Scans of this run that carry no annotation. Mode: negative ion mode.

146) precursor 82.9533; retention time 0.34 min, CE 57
over 20%: [82.9532]
up to 20%: [66.9583]

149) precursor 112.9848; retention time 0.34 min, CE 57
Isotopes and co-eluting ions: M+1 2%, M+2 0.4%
over 20%: [68.9948]
up to 20%: [112.9849]

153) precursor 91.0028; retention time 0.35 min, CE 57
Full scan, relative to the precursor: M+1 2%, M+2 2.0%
over 20%: [69.2406	70.8806	71.0674]

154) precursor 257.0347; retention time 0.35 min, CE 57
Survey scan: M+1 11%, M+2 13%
over 20%: [79.9565	257.0348]

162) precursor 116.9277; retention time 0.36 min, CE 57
over 20%: [99.9249	116.9277]
up to 20%: [50.8800	73.0285	93.3598	107.2440]

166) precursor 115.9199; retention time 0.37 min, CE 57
over 20%: [99.9249	115.9199]
up to 20%: [81.0133]

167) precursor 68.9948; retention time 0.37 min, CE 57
over 20%: [68.9948]
up to 20%: [52.9775]

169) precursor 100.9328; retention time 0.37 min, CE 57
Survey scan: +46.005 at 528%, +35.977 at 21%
over 20%: [58.8958	70.0524	86.9382	100.9331]

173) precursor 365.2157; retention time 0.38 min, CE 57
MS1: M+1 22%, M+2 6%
over 20%: [148.0521	180.0418	302.5716]
up to 20%: [98.0248	169.7539	206.7434	267.6311]

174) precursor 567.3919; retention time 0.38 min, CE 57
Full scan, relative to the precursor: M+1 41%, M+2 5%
over 20%: [57.3711	57.9906	70.7147	153.3839	207.8714	309.5350]

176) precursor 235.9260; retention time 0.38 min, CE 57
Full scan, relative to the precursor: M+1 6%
over 20%: [56.5312	85.8272	99.9018	102.9480	148.7732]

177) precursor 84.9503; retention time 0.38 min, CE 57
over 20%: [84.9503]
up to 20%: [58.8722	59.7440	62.9395	68.9554]

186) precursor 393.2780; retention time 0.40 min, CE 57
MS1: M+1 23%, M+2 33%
over 20%: [56.9271	75.0889	206.7546	284.7848	296.3478]

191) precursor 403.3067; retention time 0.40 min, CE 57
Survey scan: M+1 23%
over 20%: [50.1572	54.6025	57.2577	99.3108	246.9492]

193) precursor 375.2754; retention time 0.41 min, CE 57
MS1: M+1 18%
over 20%: [173.1477	255.9806	323.0110	332.7819]

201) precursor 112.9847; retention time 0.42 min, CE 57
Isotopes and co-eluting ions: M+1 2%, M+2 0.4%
over 20%: [68.9948]

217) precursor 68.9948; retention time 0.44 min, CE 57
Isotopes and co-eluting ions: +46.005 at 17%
over 20%: [68.9949]
up to 20%: [57.6797]

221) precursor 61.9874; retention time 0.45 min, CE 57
over 20%: [61.9874]

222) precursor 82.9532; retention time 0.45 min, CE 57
over 20%: [82.9533]
up to 20%: [50.9632	66.9583]

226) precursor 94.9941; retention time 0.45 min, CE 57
over 20%: [94.9939]
up to 20%: [54.1119	76.9686]

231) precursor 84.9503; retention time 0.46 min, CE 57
over 20%: [84.9503]
up to 20%: [52.9602	55.9349	68.9553	80.0771]

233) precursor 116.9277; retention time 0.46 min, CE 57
over 20%: [99.9249	116.9276]
up to 20%: [73.0282]

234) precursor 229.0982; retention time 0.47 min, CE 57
over 20%: [79.9568	90.0768	104.9437	105.0321	192.8691]

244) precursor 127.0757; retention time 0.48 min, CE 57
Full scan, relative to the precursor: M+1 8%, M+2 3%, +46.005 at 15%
over 20%: [79.9565	80.9641]
up to 20%: [53.0139]

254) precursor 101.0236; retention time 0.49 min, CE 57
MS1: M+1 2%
over 20%: [57.0336	101.0233]

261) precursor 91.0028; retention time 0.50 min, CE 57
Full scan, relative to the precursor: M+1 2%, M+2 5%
over 20%: [50.7851	51.2276	69.9264	79.9592]

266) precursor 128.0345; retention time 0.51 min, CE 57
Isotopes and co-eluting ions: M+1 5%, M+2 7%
over 20%: [128.0344]
up to 20%: [54.2805	57.7253	108.6573]

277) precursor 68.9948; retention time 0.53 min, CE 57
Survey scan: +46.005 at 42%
over 20%: [68.9948]

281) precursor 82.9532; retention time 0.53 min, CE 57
over 20%: [82.9532]
up to 20%: [66.9583]

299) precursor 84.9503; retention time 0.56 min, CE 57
over 20%: [84.9503]
up to 20%: [52.9604	68.9553	80.0393]

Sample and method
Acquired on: Thermo Q Exactive HF hybrid Orbitrap
Study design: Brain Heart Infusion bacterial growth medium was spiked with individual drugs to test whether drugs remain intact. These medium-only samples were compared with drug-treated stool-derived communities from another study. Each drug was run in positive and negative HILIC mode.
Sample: run type: pooled QC; material: Media; chromatography: HILIC; ACQUITY UPLC BEH Amide (150 x 2.1mm,1.7um); sample source: bacterial growth media; factor: Pool
Study: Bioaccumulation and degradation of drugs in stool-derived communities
